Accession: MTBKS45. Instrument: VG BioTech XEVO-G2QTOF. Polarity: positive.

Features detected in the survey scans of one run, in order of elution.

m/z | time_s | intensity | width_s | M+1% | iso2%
172.957 | 769 | 3.4e2 | 1 | - | -
259.894 | 769 | 3.0e2 | 1 | - | -
153.993 | 769 | 2.9e2 | 1 | - | -
221.994 | 769 | 2.8e2 | 1 | - | -
282.911 | 769 | 3.3e2 | 2 | - | -
299.919 | 769 | 3.5e2 | 1 | - | -
148.472 | 769 | 4.5e2 | 2 | - | -
271.898 | 769 | 6.3e2 | 1 | - | -
145.930 | 769 | 5.1e2 | 4 | - | -
145.984 | 769 | 3.7e2 | 2 | - | -
241.888 | 769 | 5.1e2 | 1 | - | -
187.959 | 770 | 6.1e2 | 4 | - | -
108.963 | 770 | 4.1e2 | 2 | - | -
142.966 | 770 | 3.0e2 | 3 | - | -
200.977 | 770 | 2.9e2 | 1 | - | -
109.524 | 770 | 5.2e2 | 1 | - | -
146.972 | 770 | 4.5e2 | 0 | - | -
130.007 | 770 | 3.4e2 | 3 | - | -
168.005 | 770 | 3.0e2 | 1 | - | -
227.985 | 770 | 3.9e2 | 3 | - | -
131.535 | 770 | 3.2e2 | 2 | - | -
408.790 | 770 | 2.7e2 | 2 | - | -
155.975 | 770 | 2.7e2 | 1 | - | -
142.962 | 770 | 5.2e2 | 4 | - | -
155.992 | 770 | 3.1e2 | 2 | - | -
272.897 | 770 | 3.0e2 | 1 | - | -
301.896 | 770 | 3.7e2 | 1 | - | -
168.484 | 770 | 4.2e2 | 1 | - | -
172.996 | 770 | 2.7e2 | 2 | - | -
204.973 | 770 | 2.7e2 | 1 | - | -
196.997 | 771 | 2.6e2 | 1 | - | -
113.019 | 771 | 5.3e2 | 1 | - | -
176.973 | 771 | 4.0e2 | 2 | - | -
184.963 | 771 | 4.7e2 | 1 | - | -
275.888 | 771 | 3.7e2 | 1 | - | -
241.884 | 771 | 3.7e2 | 1 | - | -
156.988 | 771 | 3.6e2 | 1 | - | -
148.470 | 771 | 3.5e2 | 1 | - | -
100.509 | 771 | 2.7e2 | 3 | - | -
167.999 | 771 | 3.4e2 | 2 | - | -
271.889 | 771 | 3.4e2 | 1 | - | -
224.987 | 771 | 4.2e2 | 1 | - | -
165.983 | 771 | 3.6e2 | 2 | - | -
302.897 | 771 | 3.2e2 | 1 | - | -
117.936 | 771 | 2.9e2 | 1 | - | -
140.995 | 771 | 3.9e2 | 1 | - | -
128.971 | 771 | 3.4e2 | 2 | - | -
204.968 | 772 | 3.5e2 | 1 | - | -
131.536 | 772 | 2.6e2 | 1 | - | -
130.009 | 772 | 3.7e2 | 3 | - | -
271.895 | 772 | 3.9e2 | 1 | - | -
153.012 | 772 | 3.4e2 | 4 | - | -
145.958 | 772 | 2.7e2 | 2 | - | -
112.956 | 772 | 4.5e2 | 1 | - | -
276.895 | 772 | 3.5e2 | 1 | - | -
156.978 | 772 | 2.8e2 | 1 | - | -
512.827 | 772 | 2.9e2 | 1 | - | -
294.869 | 772 | 3.1e2 | 1 | - | -
148.472 | 772 | 5.4e2 | 3 | - | -
271.892 | 772 | 3.2e2 | 1 | - | -
176.969 | 772 | 2.7e2 | 1 | - | -
304.891 | 772 | 4.8e2 | 3 | - | -
139.992 | 772 | 4.0e2 | 1 | - | -
277.860 | 772 | 3.4e2 | 1 | - | -
146.971 | 772 | 3.3e2 | 2 | - | -
224.994 | 772 | 3.2e2 | 2 | - | -
276.901 | 772 | 2.8e2 | 1 | - | -
153.983 | 773 | 5.0e2 | 2 | - | -
155.993 | 773 | 4.0e2 | 1 | - | -
293.857 | 773 | 3.3e2 | 0 | - | -
131.931 | 773 | 6.0e2 | 1 | - | -
159.971 | 773 | 5.5e2 | 1 | - | -
184.963 | 773 | 4.4e2 | 1 | - | -
294.864 | 773 | 3.4e2 | 2 | - | -
168.486 | 773 | 4.3e2 | 1 | - | -
131.969 | 773 | 2.7e2 | 3 | - | -
227.985 | 773 | 2.7e2 | 2 | - | -
111.984 | 773 | 6.0e2 | 1 | - | -
271.894 | 773 | 3.7e2 | 1 | - | -
174.957 | 773 | 4.1e2 | 1 | - | -
176.976 | 773 | 3.3e2 | 1 | - | -
144.981 | 774 | 4.2e2 | 1 | - | -
175.954 | 774 | 3.2e2 | 1 | - | -
197.981 | 774 | 3.5e2 | 1 | - | -
197.984 | 774 | 5.3e2 | 1 | - | -
170.472 | 774 | 5.0e2 | 3 | - | -
113.018 | 774 | 4.8e2 | 0 | - | -
111.968 | 774 | 2.8e2 | 1 | - | -
186.988 | 774 | 3.3e2 | 1 | - | -
512.824 | 774 | 6.0e2 | 1 | - | -
114.974 | 774 | 2.9e2 | 1 | - | -
256.896 | 774 | 2.8e2 | 2 | - | -
176.972 | 775 | 3.6e2 | 1 | - | -
141.982 | 775 | 2.7e2 | 1 | - | -
127.970 | 775 | 2.7e2 | 1 | - | -
183.963 | 775 | 2.6e2 | 3 | - | -
138.995 | 775 | 3.6e2 | 3 | - | -
167.997 | 775 | 3.0e2 | 1 | - | -
512.830 | 775 | 4.5e2 | 0 | - | -
246.865 | 775 | 3.5e2 | 1 | - | -
111.985 | 775 | 5.5e2 | 1 | - | -
236.937 | 775 | 2.6e2 | 1 | - | -
140.996 | 775 | 3.9e2 | 1 | - | -
153.984 | 775 | 2.8e2 | 2 | - | -
187.957 | 775 | 3.6e2 | 3 | - | -
282.913 | 775 | 2.9e2 | 0 | - | -
137.964 | 776 | 3.2e2 | 2 | - | -
127.459 | 776 | 3.1e2 | 1 | - | -
146.974 | 776 | 3.0e2 | 2 | - | -
408.788 | 776 | 3.0e2 | 2 | - | -
112.519 | 776 | 3.1e2 | 2 | - | -
184.961 | 776 | 2.9e2 | 2 | - | -
168.482 | 776 | 2.7e2 | 1 | - | -
149.988 | 776 | 4.7e2 | 2 | - | -
155.993 | 776 | 3.8e2 | 2 | - | -
186.986 | 776 | 4.9e2 | 1 | - | -
111.969 | 776 | 3.6e2 | 2 | - | -
176.974 | 776 | 3.6e2 | 1 | - | -
304.892 | 776 | 5.6e2 | 3 | - | -
178.991 | 776 | 2.8e2 | 2 | - | -
146.971 | 777 | 2.6e2 | 1 | - | -
256.891 | 777 | 2.6e2 | 1 | - | -
206.434 | 777 | 4.5e2 | 1 | - | -
180.995 | 777 | 4.2e2 | 1 | - | -
111.522 | 777 | 5.3e2 | 3 | - | -
158.003 | 777 | 4.2e2 | 3 | - | -
276.901 | 777 | 5.0e2 | 1 | - | -
259.887 | 777 | 3.0e2 | 2 | - | -
187.959 | 777 | 3.5e2 | 2 | - | -
246.866 | 777 | 3.5e2 | 1 | - | -
149.963 | 777 | 2.6e2 | 1 | - | -
108.961 | 777 | 2.6e2 | 1 | - | -
275.887 | 777 | 4.3e2 | 1 | - | -
299.912 | 777 | 3.9e2 | 2 | - | -
114.968 | 777 | 4.0e2 | 1 | - | -
152.995 | 777 | 3.1e2 | 1 | - | -
195.995 | 777 | 6.2e2 | 4 | - | -
303.883 | 777 | 6.0e2 | 1 | - | -
139.984 | 777 | 3.9e2 | 2 | - | -
158.001 | 777 | 3.7e2 | 1 | - | -
259.891 | 777 | 3.6e2 | 3 | - | -
168.483 | 777 | 3.1e2 | 1 | - | -
143.957 | 778 | 3.6e2 | 1 | - | -
246.861 | 778 | 4.0e2 | 1 | - | -
145.931 | 778 | 3.8e2 | 2 | - | -
117.935 | 778 | 3.6e2 | 2 | - | -
271.896 | 778 | 3.2e2 | 1 | - | -
512.820 | 778 | 3.0e2 | 1 | - | -
148.973 | 778 | 2.9e2 | 1 | - | -
206.436 | 778 | 3.9e2 | 1 | - | -
223.989 | 778 | 3.6e2 | 2 | - | -
127.457 | 778 | 2.9e2 | 1 | - | -
128.972 | 779 | 4.0e2 | 1 | - | -
186.982 | 779 | 4.9e2 | 5 | - | -
176.971 | 779 | 3.1e2 | 3 | - | -
149.956 | 779 | 3.6e2 | 2 | - | -
114.967 | 779 | 2.9e2 | 2 | - | -
111.519 | 779 | 3.2e2 | 1 | - | -
259.894 | 779 | 3.2e2 | 1 | - | -
246.858 | 779 | 3.2e2 | 1 | - | -
276.902 | 779 | 3.1e2 | 2 | - | -
184.960 | 780 | 3.0e2 | 2 | - | -
246.864 | 780 | 4.0e2 | 2 | - | -
408.787 | 780 | 3.4e2 | 2 | - | -
195.998 | 780 | 2.9e2 | 1 | - | -
112.956 | 780 | 2.9e2 | 1 | - | -
241.885 | 780 | 3.0e2 | 1 | - | -
140.994 | 780 | 2.9e2 | 2 | - | -
148.472 | 780 | 2.8e2 | 2 | - | -
143.960 | 781 | 4.4e2 | 2 | - | -
187.961 | 781 | 2.9e2 | 1 | - | -
114.962 | 781 | 2.8e2 | 1 | - | -
183.990 | 781 | 3.2e2 | 1 | - | -
223.988 | 781 | 4.1e2 | 3 | - | -
187.954 | 781 | 2.8e2 | 1 | - | -
176.972 | 781 | 2.8e2 | 1 | - | -
180.991 | 782 | 4.1e2 | 2 | - | -
186.982 | 782 | 2.7e2 | 3 | - | -
195.995 | 782 | 3.2e2 | 2 | - | -
200.999 | 782 | 2.8e2 | 1 | - | -
126.971 | 782 | 4.5e2 | 3 | - | -
200.990 | 782 | 2.8e2 | 1 | - | -
184.963 | 783 | 4.0e2 | 1 | - | -
158.006 | 783 | 3.4e2 | 0 | - | -
154.967 | 783 | 4.3e2 | 4 | - | -
176.970 | 783 | 3.5e2 | 1 | - | -
143.957 | 783 | 3.4e2 | 1 | - | -
200.997 | 783 | 4.6e2 | 1 | - | -
169.978 | 784 | 4.3e2 | 1 | - | -
183.983 | 784 | 3.5e2 | 1 | - | -
154.972 | 784 | 2.9e2 | 1 | - | -
158.003 | 784 | 5.7e2 | 1 | - | -
287.894 | 784 | 3.5e2 | 2 | - | -
259.885 | 784 | 2.9e2 | 1 | - | -
304.890 | 784 | 2.9e2 | 0 | - | -
145.930 | 784 | 3.8e2 | 3 | - | -
180.994 | 784 | 2.6e2 | 2 | - | -
158.000 | 785 | 3.4e2 | 1 | - | -
176.974 | 785 | 3.4e2 | 3 | - | -
110.519 | 785 | 6.0e2 | 1 | - | -
